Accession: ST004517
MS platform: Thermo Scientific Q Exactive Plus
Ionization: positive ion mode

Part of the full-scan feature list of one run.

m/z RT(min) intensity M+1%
521.8151 11.48 1.2e6 55
709.4115 11.48 9.8e5 74
705.0861 11.48 7.7e5 -
575.0845 11.48 7.7e5 -
763.1183 11.48 6.8e5 107
625.6837 11.48 6.0e5 120
509.2960 11.48 5.7e5 -
513.3018 11.48 5.4e5 -
509.0456 11.48 5.3e5 62
528.8169 11.48 5.3e5 -
517.8098 11.48 5.0e5 -
644.7010 11.48 4.9e5 90
505.0397 11.48 4.9e5 -
633.6838 11.48 4.8e5 -
544.0784 11.49 2.0e6 -
532.8216 11.49 1.4e6 61
533.0724 11.49 1.4e6 -
599.3621 11.49 1.3e6 -
665.0509 11.49 1.3e6 80
513.1358 11.49 1.2e6 -
535.3142 11.49 7.3e5 -
778.1279 11.49 7.1e5 -
531.3088 11.49 7.0e5 -
738.4271 11.49 6.9e5 -
527.0520 11.49 6.5e5 -
659.3772 11.49 6.3e5 -
516.0456 11.49 6.0e5 -
586.5924 11.49 5.7e5 -
524.3083 11.49 5.3e5 -
544.5799 11.49 5.1e5 -
520.0520 11.49 5.0e5 -
640.3590 11.49 4.9e5 160
528.5651 11.49 4.9e5 59
520.3026 11.49 4.7e5 -
491.1539 11.51 2.5e6 -
555.0854 11.51 2.4e6 -
554.8344 11.51 1.9e6 69
543.8280 11.51 1.5e6 73
679.7263 11.51 1.2e6 115
694.4013 11.51 1.1e6 96
525.5603 11.51 1.1e6 -
525.3099 11.51 8.9e5 -
546.5724 11.51 7.8e5 -
542.0648 11.51 7.6e5 50
537.8072 11.51 7.5e5 60
550.8290 11.51 7.2e5 -
514.5539 11.51 7.1e5 -
542.3157 11.51 7.1e5 -
539.5715 11.51 6.7e5 -
535.5657 11.51 6.3e5 -
557.3279 11.51 6.2e5 79
655.0334 11.51 6.0e5 95
753.1032 11.51 6.0e5 104
555.5868 11.51 6.0e5 -
539.8230 11.51 5.5e5 -
526.8010 11.51 5.3e5 78
566.0919 11.52 2.5e6 -
632.1305 11.52 1.9e6 -
576.8475 11.52 1.9e6 75
577.0984 11.52 1.9e6 -
565.8413 11.52 1.8e6 88
631.8798 11.52 1.5e6 91
536.5668 11.52 1.2e6 -
536.3154 11.52 1.2e6 54
547.3224 11.52 1.1e6 55
553.3211 11.52 9.3e5 -
709.0767 11.52 9.3e5 -
568.3334 11.52 9.0e5 49
561.5843 11.52 7.7e5 63
572.8421 11.52 7.6e5 -
572.5904 11.52 7.4e5 -
560.0718 11.52 6.6e5 -
669.7087 11.52 6.3e5 96
548.8141 11.52 6.1e5 -
627.6236 11.52 6.0e5 -
553.0713 11.52 5.5e5 76
724.4207 11.52 5.5e5 67
549.0650 11.52 5.5e5 -
619.1092 11.52 5.2e5 98
566.5931 11.52 4.8e5 -
608.6059 11.52 4.8e5 -
587.8540 11.53 2.0e6 69
588.1048 11.53 2.0e6 37
654.1436 11.53 2.0e6 43
643.1371 11.53 1.8e6 51
653.8928 11.53 1.6e6 94
642.8863 11.53 1.4e6 93
558.3292 11.53 1.4e6 69
558.5801 11.53 1.3e6 -
547.5734 11.53 1.3e6 -
583.8485 11.53 1.2e6 -
594.8548 11.53 1.0e6 -
579.5918 11.53 1.0e6 -
645.6303 11.53 9.6e5 -
571.0783 11.53 9.3e5 -
575.3353 11.53 9.3e5 -
586.3410 11.53 9.3e5 -
649.8862 11.53 9.1e5 -
592.8400 11.53 8.9e5 67
590.5981 11.53 8.7e5 -
579.3399 11.53 8.7e5 -
583.5970 11.53 8.4e5 62
637.1169 11.53 8.2e5 -
586.0906 11.53 7.9e5 -
723.7520 11.53 7.9e5 47
626.1103 11.53 7.8e5 -
638.8811 11.53 7.8e5 -
581.8333 11.53 7.5e5 -
604.0973 11.53 7.4e5 -
599.6121 11.53 7.3e5 -
568.5853 11.53 7.2e5 -
545.8094 11.53 7.1e5 -
570.8273 11.53 7.0e5 106
564.0782 11.53 6.7e5 64
641.3732 11.53 6.6e5 -
630.3672 11.53 6.6e5 -
575.5857 11.53 6.5e5 97
574.4151 11.53 6.4e5 -
614.8526 11.53 6.4e5 88
630.1172 11.53 5.7e5 -
627.8737 11.53 5.5e5 75
538.8101 11.53 5.4e5 -
652.1295 11.53 5.4e5 118
596.5868 11.53 5.0e5 -
300.1590 11.53 4.8e5 -
412.2835 11.55 3.6e6 -
610.1179 11.55 2.4e6 -
609.8667 11.55 2.4e6 73
621.1243 11.55 2.4e6 -
915.6280 11.55 2.2e6 -
599.1112 11.55 2.1e6 -
598.8605 11.55 2.1e6 -
665.1501 11.55 2.0e6 -
580.5931 11.55 1.9e6 -
620.8735 11.55 1.7e6 90
676.1568 11.55 1.6e6 46
675.9058 11.55 1.6e6 85
687.1633 11.55 1.5e6 -
664.8992 11.55 1.4e6 80
440.3211 11.55 1.4e6 22
569.5867 11.55 1.4e6 -
569.3355 11.55 1.3e6 59
686.9122 11.55 1.2e6 -
635.3755 11.55 1.1e6 66
597.3474 11.55 1.1e6 54
593.0916 11.55 1.0e6 52
612.6112 11.55 9.8e5 -
616.8682 11.55 9.5e5 -
605.8617 11.55 9.3e5 45
652.3802 11.55 9.0e5 -
610.6192 11.55 8.6e5 -
594.6039 11.55 8.4e5 83
582.0840 11.55 8.3e5 -
648.1232 11.55 8.2e5 -
616.6164 11.55 8.1e5 -
608.3543 11.55 8.1e5 50
554.3233 11.55 7.9e5 -
601.3535 11.55 7.9e5 88
97.4242 11.55 7.9e5 -
768.1129 11.55 7.8e5 -
597.0976 11.55 7.7e5 84
634.6239 11.55 7.5e5 -
623.6173 11.55 7.4e5 -
601.6046 11.55 7.4e5 -
590.3484 11.55 7.0e5 -
636.8669 11.55 6.9e5 81
605.6106 11.55 6.8e5 81
576.3363 11.55 6.7e5 -
91.0540 11.55 6.6e5 -
560.8228 11.55 6.4e5 -
615.1041 11.55 6.2e5 -
556.8170 11.55 6.1e5 -
625.8592 11.55 6.1e5 70
603.8460 11.55 6.1e5 -
563.3154 11.55 6.1e5 -
674.3891 11.55 6.0e5 -
565.0794 11.55 6.0e5 -
660.6421 11.55 5.8e5 99
667.3927 11.55 5.6e5 -
641.1224 11.55 5.5e5 120
649.6362 11.55 5.5e5 -
592.1015 11.55 5.4e5 -
567.5726 11.55 5.3e5 -
554.0731 11.55 5.1e5 71
714.0699 11.55 5.1e5 -
488.2981 11.55 5.0e5 -
663.6372 11.55 5.0e5 -
656.3854 11.55 5.0e5 -
563.5671 11.55 4.9e5 -
684.3841 11.55 4.8e5 96
572.3305 11.55 4.7e5 -
591.5996 11.56 1.9e6 -
580.3411 11.56 1.4e6 77
602.3552 11.56 1.4e6 84
646.6322 11.56 1.3e6 -
602.6059 11.56 1.3e6 37
613.6127 11.56 1.3e6 49
624.3677 11.56 1.2e6 76
591.3486 11.56 1.1e6 95
635.6257 11.56 1.1e6 -
